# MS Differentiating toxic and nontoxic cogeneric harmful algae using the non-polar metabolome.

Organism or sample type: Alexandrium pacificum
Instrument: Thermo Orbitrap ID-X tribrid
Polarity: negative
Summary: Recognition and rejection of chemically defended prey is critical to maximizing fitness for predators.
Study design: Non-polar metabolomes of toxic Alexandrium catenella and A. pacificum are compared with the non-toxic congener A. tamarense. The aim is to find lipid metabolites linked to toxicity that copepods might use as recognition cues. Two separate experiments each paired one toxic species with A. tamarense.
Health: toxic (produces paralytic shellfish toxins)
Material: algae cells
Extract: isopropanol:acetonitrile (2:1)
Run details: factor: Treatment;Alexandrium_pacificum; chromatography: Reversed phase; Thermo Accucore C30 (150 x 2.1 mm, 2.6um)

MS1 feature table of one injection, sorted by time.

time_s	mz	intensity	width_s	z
344	845.588	2.3e5	5	1
344	767.571	2.1e5	3	1
344	1490.059	1.2e5	3	1
344	869.628	1.1e5	5	-
344	891.578	2.1e5	4	1
344	1626.062	1.8e5	3	1
344	628.552	1.4e5	6	-
344	1832.049	1.0e5	3	1
345	633.619	2.9e5	8	1
345	799.515	2.0e5	3	1
345	1672.914	1.5e5	4	1
345	173.435	1.4e5	14	-
345	691.501	1.4e5	5	1
345	723.484	1.3e5	8	-
345	801.498	1.1e5	4	-
346	848.348	4.6e5	4	1
346	973.512	3.4e5	6	1
347	1119.515	2.1e5	4	1
347	825.531	1.1e5	3	-
348	1549.083	1.8e5	3	1
348	757.543	1.3e5	4	1
348	242.987	1.0e5	24	-
348	747.614	1.1e5	9	-
349	678.529	4.7e5	4	1
349	724.519	4.4e5	4	1
349	600.512	2.3e5	5	1
349	799.582	2.2e5	6	1
349	778.561	2.1e5	5	1
349	1671.140	1.1e5	6	1
349	988.710	2.3e5	5	1
349	715.532	1.9e5	5	1
350	804.576	6.5e5	6	1
350	749.605	4.3e5	5	1
350	749.499	4.5e5	4	1
350	789.565	2.1e5	6	1
350	750.550	1.6e5	6	-
351	748.503	1.5e5	3	-
351	796.540	1.3e5	4	1
352	986.548	6.0e5	3	-
352	775.621	3.3e5	5	1
352	1576.047	1.0e5	4	1
352	967.508	1.3e5	4	1
352	1257.008	1.2e5	3	-
353	1258.005	3.6e5	4	1
353	637.504	2.2e5	4	1
353	1662.872	1.0e5	4	1
353	551.517	2.5e5	6	1
353	672.534	2.0e5	4	1
353	397.889	1.3e5	8	-
353	316.948	1.0e5	21	-
354	627.476	1.3e5	5	1
354	159.975	3.1e5	7	-
354	777.600	2.7e5	4	1
354	699.568	1.7e5	5	1
354	997.678	1.5e5	7	1
354	1123.710	1.2e5	4	1
354	170.833	1.1e5	8	-
354	907.667	1.1e5	4	1
355	156.981	1.3e5	8	-
355	212.911	1.2e5	35	-
355	707.527	3.2e5	4	1
355	708.578	2.1e5	5	1
356	1033.666	2.2e5	4	1
356	1404.732	1.1e5	6	1
356	1253.800	9.7e4	4	-
357	226.995	1.0e5	22	-
357	709.562	3.0e5	6	1
357	1382.750	2.0e5	7	1
357	1346.750	1.9e5	4	1
357	986.707	1.6e5	6	1
358	323.013	1.6e5	31	-
358	291.008	1.5e5	57	-
358	1047.694	1.2e5	19	1
359	308.998	1.3e5	32	-
359	735.578	1.2e5	5	1
359	1145.730	9.9e4	4	1
359	433.012	9.7e4	19	-
360	817.657	3.9e5	6	1
360	1255.702	3.9e5	5	1
360	731.528	1.8e5	5	1
360	627.346	1.1e5	7	2
361	633.619	2.9e5	14	-
361	679.552	1.4e5	7	-
362	667.515	4.1e5	5	1
362	844.676	1.1e5	5	-
362	716.552	2.5e5	9	-
363	785.536	2.9e5	4	1
363	995.576	1.5e5	6	1
363	273.017	9.9e4	35	-
363	593.082	9.9e4	28	-
363	259.002	1.4e5	28	-
363	843.672	1.1e5	7	-
365	341.145	1.0e5	26	-
365	1147.713	4.0e5	6	1
365	749.605	1.4e5	6	-
366	341.004	1.5e5	40	-
367	248.961	3.9e5	11	-
367	749.499	2.7e5	8	1
367	775.621	1.0e5	4	1
367	883.667	5.0e5	4	1
